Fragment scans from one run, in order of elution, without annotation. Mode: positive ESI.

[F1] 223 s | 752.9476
(70.0136 2) / (183.1202 2) / (195.0860 3) / (197.1006 3) /
(211.1188 3) / (229.1308 4) / (244.1076 1) / (263.1195 28) /
(264.1218 4) / (308.1819 2) / (360.1802 100) / (361.1832 24) /
(362.1852 3) / (427.2488 4) / (459.2547 3) / (473.2728 2) /
(474.2769 2) / (523.8121 1) / (537.3006 2) / (638.3521 3) /
(650.3869 2) / (751.4363 5)

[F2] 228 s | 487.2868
(70.0138 8) / (105.0268 6) / (127.0491 5) / (132.0433 44) /
(155.0469 5) / (188.1149 94) / (189.0732 5) / (189.1188 12) /
(215.1143 100) / (216.1170 12) / (217.1458 6) / (229.1103 45) /
(230.1137 7) / (245.1434 65) / (246.1474 11) / (257.1074 12) /
(272.1417 6) / (273.1411 52) / (274.1442 8) / (374.1977 51) /
(375.2004 11) / (487.2863 6)

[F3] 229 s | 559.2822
(86.0488 7) / (120.0412 11) / (396.6939 10) / (407.1866 12) /
(407.6877 7) / (420.1966 6) / (429.2009 25) / (429.7017 11) /
(453.2387 10) / (457.7210 9) / (479.7346 15) / (480.2349 11) /
(480.7258 18) / (481.2263 11) / (493.7329 6) / (502.7390 82) /
(503.2407 51) / (503.7410 14) / (504.2440 6) / (537.2697 9) /
(537.7703 6) / (559.2838 100)

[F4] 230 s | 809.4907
(120.0413 2) / (195.0853 2) / (211.1192 2) / (217.1086 2) /
(245.1062 3) / (279.1522 2) / (314.1715 2) / (342.1689 7) /
(360.1796 7) / (376.2121 10) / (377.2159 2) / (473.2708 100) /
(474.2741 30) / (475.2758 5) / (523.8141 2) / (524.3154 1) /
(572.3433 4) / (573.3488 3) / (638.3508 3) / (650.3889 2) /
(751.4391 6) / (752.4427 3)

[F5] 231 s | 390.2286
(86.0494 3) / (105.0280 4) / (110.0294 4) / (119.0328 2) /
(120.0411 18) / (121.0441 3) / (129.0641 4) / (130.0275 5) /
(132.0431 49) / (133.0469 4) / (143.0490 2) / (148.9881 2) /
(188.1152 100) / (189.1181 17) / (217.1445 3) / (231.1262 14) /
(245.1428 15) / (246.1464 3) / (273.1432 5) / (277.1364 44) /
(278.1403 9) / (390.2300 4)

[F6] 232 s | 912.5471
(200.0766 24) / (217.0936 33) / (242.1903 21) / (270.1883 66) /
(271.1214 33) / (274.1214 19) / (308.1230 38) / (344.1697 21) /
(370.1985 21) / (427.2221 16) / (469.2971 49) / (526.3216 47) /
(540.3372 100) / (541.3408 30) / (572.3011 17) / (588.3030 16) /
(625.3923 30) / (639.4100 46) / (640.4136 16) / (643.3396 19) /
(696.4326 47) / (697.4379 19)

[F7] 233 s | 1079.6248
(229.1315 5) / (263.1210 2) / (342.1682 3) / (344.1686 3) /
(360.1816 6) / (361.1789 2) / (376.2134 4) / (381.2020 3) /
(409.2004 8) / (410.2029 3) / (473.2711 100) / (474.2741 28) /
(475.2784 6) / (480.2778 4) / (508.2735 20) / (509.2754 4) /
(540.3417 2) / (572.3444 4) / (607.3438 8) / (608.3438 3) /
(639.4125 2) / (710.4466 3)

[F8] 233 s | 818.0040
(70.0136 3) / (86.0489 2) / (126.0164 2) / (183.1196 10) /
(211.1186 12) / (229.1317 2) / (245.1070 2) / (308.1806 3) /
(342.1681 5) / (360.1806 3) / (376.2123 9) / (473.2708 100) /
(474.2740 27) / (475.2778 4) / (495.2529 3) / (572.3439 5) /
(573.3492 4) / (715.4092 2) / (751.4407 4) / (763.9390 23) /
(764.4415 16) / (764.9420 7)

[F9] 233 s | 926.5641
(200.0762 18) / (217.0939 26) / (242.1897 12) / (270.1875 42) /
(271.1215 23) / (271.1912 7) / (299.1553 8) / (341.2307 12) /
(353.1703 7) / (358.2582 9) / (370.1979 23) / (441.2393 16) /
(459.2510 7) / (469.2969 43) / (470.2998 11) / (523.3105 5) /
(540.3373 100) / (541.3405 29) / (639.4094 59) / (640.4126 21) /
(710.4485 53) / (711.4513 23)

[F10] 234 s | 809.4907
(120.0408 2) / (195.0841 2) / (211.1184 2) / (245.1071 3) /
(279.1523 2) / (308.1827 2) / (314.1728 2) / (342.1693 7) /
(360.1799 4) / (376.2124 10) / (377.2155 2) / (455.2579 2) /
(473.2706 100) / (474.2740 31) / (475.2769 5) / (523.8131 2) /
(572.3445 5) / (573.3481 4) / (638.3531 3) / (650.3870 2) /
(751.4405 5) / (752.4402 2)

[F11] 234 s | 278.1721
(91.0082 50) / (105.0269 57) / (115.0135 11) / (117.0294 64) /
(129.0316 27) / (141.0346 9) / (155.0521 45) / (178.0478 30) /
(179.0558 39) / (191.0576 100) / (192.0633 25) / (193.0723 19) /
(203.0595 27) / (204.0660 30) / (205.0749 56) / (206.0779 7) /
(217.0765 10) / (218.0845 70) / (219.0887 9) / (233.1096 81) /
(234.1129 16) / (278.1724 36)

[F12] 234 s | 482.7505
(325.1695 37) / (325.6727 14) / (338.6762 8) / (360.6902 34) /
(361.1920 13) / (368.1590 13) / (378.6786 14) / (383.6950 13) /
(387.6845 21) / (388.1869 10) / (423.2189 14) / (423.7178 11) /
(432.2241 100) / (432.7260 48) / (433.2263 11) / (442.7412 9) /
(451.7496 89) / (452.2509 48) / (452.7511 14) / (460.7365 14) /
(473.7456 15) / (482.7510 92)

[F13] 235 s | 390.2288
(84.0331 3) / (86.0494 3) / (105.0270 4) / (110.0288 6) /
(120.0407 28) / (131.0352 4) / (132.0431 57) / (133.0483 5) /
(148.9896 4) / (159.0724 3) / (171.0849 3) / (188.1149 100) /
(189.1191 16) / (217.1480 3) / (231.1264 18) / (232.1292 3) /
(245.1445 20) / (246.1437 3) / (273.1393 6) / (277.1362 40) /
(278.1394 7) / (390.2294 3)

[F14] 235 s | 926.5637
(200.0762 17) / (217.0938 26) / (242.1898 12) / (270.1879 40) /
(271.1212 22) / (271.1910 7) / (299.1551 9) / (341.2306 12) /
(353.1707 8) / (358.2582 10) / (370.1974 23) / (424.2122 5) /
(441.2389 16) / (459.2511 6) / (469.2969 43) / (470.3003 10) /
(540.3371 100) / (541.3403 29) / (639.4091 58) / (640.4122 20) /
(710.4484 52) / (711.4528 20)

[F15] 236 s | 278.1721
(91.0080 54) / (105.0268 65) / (115.0136 12) / (117.0294 63) /
(118.0332 9) / (129.0317 22) / (141.0341 12) / (155.0522 42) /
(178.0481 26) / (179.0561 36) / (191.0574 100) / (192.0634 27) /
(193.0726 16) / (203.0592 28) / (204.0668 33) / (205.0749 57) /
(217.0760 11) / (218.0845 83) / (219.0874 12) / (233.1098 87) /
(234.1136 17) / (278.1721 47)

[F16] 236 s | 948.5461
(183.1196 1) / (211.1215 1) / (215.1140 1) / (229.1309 4) /
(244.1079 1) / (245.0927 2) / (270.1880 1) / (326.1919 1) /
(360.1797 1) / (370.1997 1) / (469.3018 1) / (473.2678 2) /
(540.3372 2) / (639.4064 1) / (710.4485 1) / (734.4453 1) /
(792.3578 1) / (847.4907 2) / (848.4919 1) / (886.5509 1) /
(887.5444 1) / (948.5456 100)

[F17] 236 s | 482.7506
(70.0127 10) / (325.1684 42) / (325.6708 22) / (338.6794 10) /
(348.1414 11) / (360.6913 25) / (361.1956 17) / (378.6782 11) /
(383.6970 15) / (387.6853 27) / (388.1868 9) / (423.2195 18) /
(432.2247 100) / (432.7262 41) / (433.2291 12) / (434.2289 9) /
(451.7499 91) / (452.2495 49) / (452.7500 9) / (473.7450 17) /
(474.2465 14) / (482.7500 68)

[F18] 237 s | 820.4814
(70.0130 5) / (86.0486 4) / (120.0417 5) / (183.1206 15) /
(184.1211 3) / (211.1186 13) / (229.1309 13) / (244.1079 6) /
(308.1798 4) / (342.1664 6) / (360.1794 12) / (376.2121 7) /
(473.2703 100) / (474.2736 35) / (475.2762 6) / (572.3477 5) /
(751.4338 5) / (763.9410 23) / (764.4397 18) / (764.9421 10) /
(765.4461 4) / (820.4777 10)

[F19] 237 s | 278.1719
(84.0334 9) / (91.0081 41) / (103.0101 7) / (105.0268 58) /
(115.0129 13) / (117.0294 73) / (129.0320 26) / (141.0344 11) /
(155.0527 39) / (178.0472 27) / (179.0551 41) / (191.0580 100) /
(192.0625 32) / (193.0719 10) / (203.0588 33) / (204.0665 29) /
(205.0745 57) / (217.0769 9) / (218.0842 66) / (233.1100 81) /
(234.1138 17) / (278.1731 38)

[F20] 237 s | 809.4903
(70.0139 2) / (120.0413 2) / (211.1225 2) / (217.1068 3) /
(229.1312 6) / (244.1100 4) / (245.1056 4) / (263.1169 3) /
(279.1520 3) / (342.1678 5) / (360.1793 9) / (361.1825 2) /
(376.2135 8) / (473.2708 100) / (474.2749 29) / (475.2792 5) /
(572.3402 5) / (573.3470 4) / (638.3503 4) / (650.3877 2) /
(751.4383 5) / (752.4471 2)

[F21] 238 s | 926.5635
(200.0749 14) / (217.0941 25) / (229.1315 26) / (242.1907 15) /
(270.1870 38) / (271.1218 28) / (341.2296 16) / (344.1652 16) /
(353.1695 11) / (358.2574 11) / (370.1955 27) / (441.2389 18) /
(458.2540 12) / (469.2961 44) / (473.2679 10) / (540.3371 100) /
(541.3387 40) / (639.4080 57) / (640.4125 23) / (710.4465 61) /
(711.4526 20) / (923.0190 11)

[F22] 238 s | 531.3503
(110.0291 2) / (135.0800 2) / (153.0935 1) / (155.0487 1) /
(162.0710 1) / (166.0286 1) / (207.0982 1) / (229.1309 2) /
(235.0965 38) / (236.0996 6) / (237.1026 1) / (279.2142 1) /
(406.2988 1) / (462.2899 1) / (503.3547 1) / (513.3413 5) /
(514.3421 2) / (531.3516 100)

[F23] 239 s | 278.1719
(91.0075 46) / (98.9305 10) / (105.0266 62) / (115.0128 13) /
(117.0291 82) / (118.0347 12) / (129.0318 34) / (141.0336 13) /
(155.0520 46) / (178.0476 26) / (179.0547 48) / (191.0580 100) /
(192.0638 35) / (193.0726 21) / (203.0587 29) / (204.0662 27) /
(205.0754 64) / (218.0842 65) / (219.0870 13) / (233.1102 96) /
(234.1137 15) / (278.1721 56)

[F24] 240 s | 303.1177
(71.9014 1) / (116.0090 1) / (135.0803 3) / (144.0089 100) /
(145.0126 7) / (152.9861 2) / (153.0931 2) / (167.0052 2) /
(171.0024 8) / (185.0190 6) / (189.0159 11) / (193.0109 3) /
(203.0334 13) / (207.0276 8) / (209.0585 6) / (221.0464 7) /
(227.0721 19) / (228.0767 2) / (245.0844 45) / (246.0880 5) /
(263.0982 9) / (264.0994 2)

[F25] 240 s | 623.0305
(70.0139 5) / (183.1208 12) / (211.1180 10) / (229.1318 9) /
(273.1158 19) / (285.0812 17) / (289.9238 5) / (301.1133 9) /
(303.0927 10) / (331.9399 7) / (351.9466 8) / (393.9604 15) /
(413.9684 11) / (415.9643 9) / (455.9811 12) / (457.9768 5) /
(475.9873 18) / (477.9854 28) / (540.0029 82) / (541.0073 9) /
(558.0145 28) / (623.0322 100)

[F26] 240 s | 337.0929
(70.0152 10) / (84.0323 12) / (110.0285 56) / (111.0338 7) /
(120.0405 10) / (129.0642 8) / (144.0092 100) / (145.0115 10) /
(147.0765 16) / (156.0392 11) / (167.0028 8) / (169.0757 7) /
(197.0690 8) / (203.0352 17) / (221.0438 10) / (244.1432 21) /
(245.0834 38) / (246.0837 7) / (249.0829 7) / (263.0948 8) /
(317.1555 8) / (337.0883 25)

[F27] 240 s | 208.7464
(70.0117 5) / (71.8978 4) / (83.0118 17) / (92.9981 5) /
(95.0153 5) / (98.0159 5) / (110.0296 100) / (111.0278 5) /
(117.0173 4) / (138.0890 4) / (142.0267 4) / (143.0238 5) /
(146.9637 6) / (156.0425 29) / (162.0718 10) / (167.0063 9) /
(169.0449 7) / (183.0624 7) / (185.0194 17) / (189.0146 11) /
(195.0502 7) / (203.0336 40)

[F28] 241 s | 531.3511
(70.0140 1) / (110.0294 3) / (127.0482 1) / (135.0801 2) /
(138.0305 1) / (153.0937 1) / (155.0491 1) / (162.0698 1) /
(166.0291 1) / (207.0972 1) / (217.0834 1) / (229.1317 3) /
(235.0961 51) / (236.0997 6) / (237.1030 1) / (279.2153 1) /
(406.2987 1) / (462.2883 1) / (503.3540 1) / (513.3394 5) /
(514.3435 2) / (531.3511 100)

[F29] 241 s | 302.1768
(135.0794 8) / (144.0092 56) / (145.0134 4) / (152.9882 3) /
(153.0924 5) / (167.0060 3) / (171.0015 12) / (185.0199 7) /
(189.0154 19) / (193.0100 4) / (203.0327 20) / (207.0281 13) /
(209.0599 11) / (221.0461 11) / (221.0821 3) / (227.0718 36) /
(245.0845 100) / (246.0874 13) / (247.0842 3) / (263.0955 23) /
(264.1001 3) / (299.1023 5)

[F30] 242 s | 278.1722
(91.0082 54) / (98.9308 9) / (105.0266 62) / (115.0133 14) /
(117.0292 69) / (129.0311 16) / (141.0326 10) / (155.0517 40) /
(178.0474 24) / (179.0554 41) / (191.0575 100) / (192.0632 26) /
(193.0718 14) / (203.0584 28) / (204.0668 39) / (205.0745 60) /
(206.0770 10) / (217.0764 12) / (218.0848 88) / (233.1090 99) /
(234.1127 18) / (278.1718 45)

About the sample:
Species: Pseudomonas fluorescens
Mass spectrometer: impact HD
This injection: medium: DSMZ medium 535; strain: DSM 106121; extract: methanol; setting: growth temperature 28 C
Study: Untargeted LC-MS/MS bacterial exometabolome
